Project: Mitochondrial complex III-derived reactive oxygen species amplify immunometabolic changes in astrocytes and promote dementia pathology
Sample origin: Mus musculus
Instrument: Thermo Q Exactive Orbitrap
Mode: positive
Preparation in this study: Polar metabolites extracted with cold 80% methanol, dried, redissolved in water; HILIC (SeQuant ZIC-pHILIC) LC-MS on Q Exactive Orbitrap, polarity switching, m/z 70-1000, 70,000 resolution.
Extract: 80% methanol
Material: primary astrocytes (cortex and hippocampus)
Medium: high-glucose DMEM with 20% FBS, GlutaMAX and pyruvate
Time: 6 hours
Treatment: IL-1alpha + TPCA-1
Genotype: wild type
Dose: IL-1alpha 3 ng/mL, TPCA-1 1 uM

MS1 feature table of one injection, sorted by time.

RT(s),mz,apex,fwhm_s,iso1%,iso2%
436,804.389,3.8e4,9,-,-
436,405.156,3.6e4,11,-,-
438,132.108,3.9e5,13,-,-
438,460.223,2.6e5,13,32,-
438,214.092,2.4e5,18,-,-
438,591.305,1.9e5,11,-,-
438,520.232,1.5e5,13,50,31
438,592.307,1.2e5,10,48,-
438,382.210,1.0e5,11,66,-
438,220.069,9.4e4,12,-,-
438,439.229,8.8e4,6,65,-
438,199.084,7.2e4,11,-,-
438,115.075,5.3e4,12,-,-
438,429.156,4.3e4,15,-,-
438,75.031,3.9e4,7,-,-
438,149.023,3.9e4,24,-,-
438,127.050,3.8e4,62,-,-
439,174.123,2.0e5,17,-,-
439,274.113,1.4e5,18,-,-
439,405.124,1.2e5,16,35,-
439,569.323,6.8e4,9,60,-
439,438.229,6.5e4,5,-,-
439,440.239,6.1e4,12,-,-
439,380.114,5.7e4,34,-,-
439,87.093,5.0e4,15,-,-
439,518.239,4.5e4,10,-,-
439,222.079,4.5e4,10,-,-
439,307.147,4.0e4,15,-,-
439,744.380,3.7e4,6,-,-
439,544.344,3.7e4,9,-,-
440,293.074,1.2e5,38,-,-
440,427.244,9.9e4,11,-,-
440,438.730,8.7e4,10,-,-
440,428.244,8.2e4,12,64,-
440,80.049,7.8e4,21,-,-
440,232.103,6.7e4,20,-,-
440,350.171,5.4e4,12,-,-
440,285.165,5.3e4,13,-,-
440,252.048,4.4e4,19,-,-
440,226.085,3.6e4,133,-,-
440,369.166,3.4e4,28,-,-
440,279.105,3.4e4,12,-,-
440,370.233,3.2e4,9,-,-
441,132.113,1.2e5,13,-,-
441,178.053,6.5e4,12,-,-
441,602.234,3.9e4,10,-,-
441,337.126,3.3e4,17,-,-
443,133.107,3.0e5,10,-,-
443,236.074,2.7e5,38,-,-
443,389.150,1.8e5,32,27,15
443,153.090,9.6e4,67,-,-
443,449.159,8.5e4,19,34,-
444,407.223,2.3e5,10,25,16
444,317.155,1.2e5,10,-,-
444,491.193,4.8e4,7,42,-
444,95.044,3.6e4,11,-,-
444,141.051,3.4e4,86,-,-
444,100.050,3.4e4,16,-,-
444,280.075,3.2e4,15,-,-
445,429.205,7.2e4,11,-,-
445,489.213,6.9e4,11,-,-
445,336.150,5.7e4,10,-,-
445,407.148,3.5e4,6,-,-
445,357.099,3.3e4,13,-,-
446,318.077,2.0e5,15,20,14
446,358.131,7.9e4,9,-,-
446,276.129,6.1e4,11,-,-
446,418.140,5.0e4,10,-,-
446,374.105,4.2e4,9,-,-
446,336.075,3.5e4,13,-,-
446,440.122,3.5e4,9,-,-
446,258.068,3.4e4,10,-,-
448,146.081,4.0e5,14,7,-
448,86.060,1.7e5,23,-,-
448,168.063,1.2e5,10,-,-
448,165.045,8.6e4,12,-,-
448,416.212,6.5e4,11,-,-
448,298.110,4.6e4,14,-,-
448,376.130,4.2e4,8,-,-
448,169.133,3.4e4,112,-,-
449,138.055,1.9e5,18,-,-
449,246.082,1.8e5,13,12,-
449,378.085,1.1e5,15,-,-
449,400.080,4.0e4,10,-,-
449,460.088,3.9e4,9,-,-
449,243.011,3.6e4,11,-,-
450,227.037,2.8e5,10,11,14
450,160.108,9.0e4,13,-,-
450,203.183,3.3e4,50,-,-
451,329.006,8.8e4,14,-,-
451,127.087,3.3e4,14,-,-
453,178.086,2.8e5,13,8,-
453,225.020,7.2e4,28,-,-
453,369.049,3.1e4,8,-,-
453,264.017,3.1e4,25,-,-
454,247.003,3.0e5,45,13,12
454,128.953,1.0e5,19,-,-
454,306.028,9.1e4,24,30,34
454,348.038,8.6e4,25,28,-
454,199.041,5.9e4,26,-,-
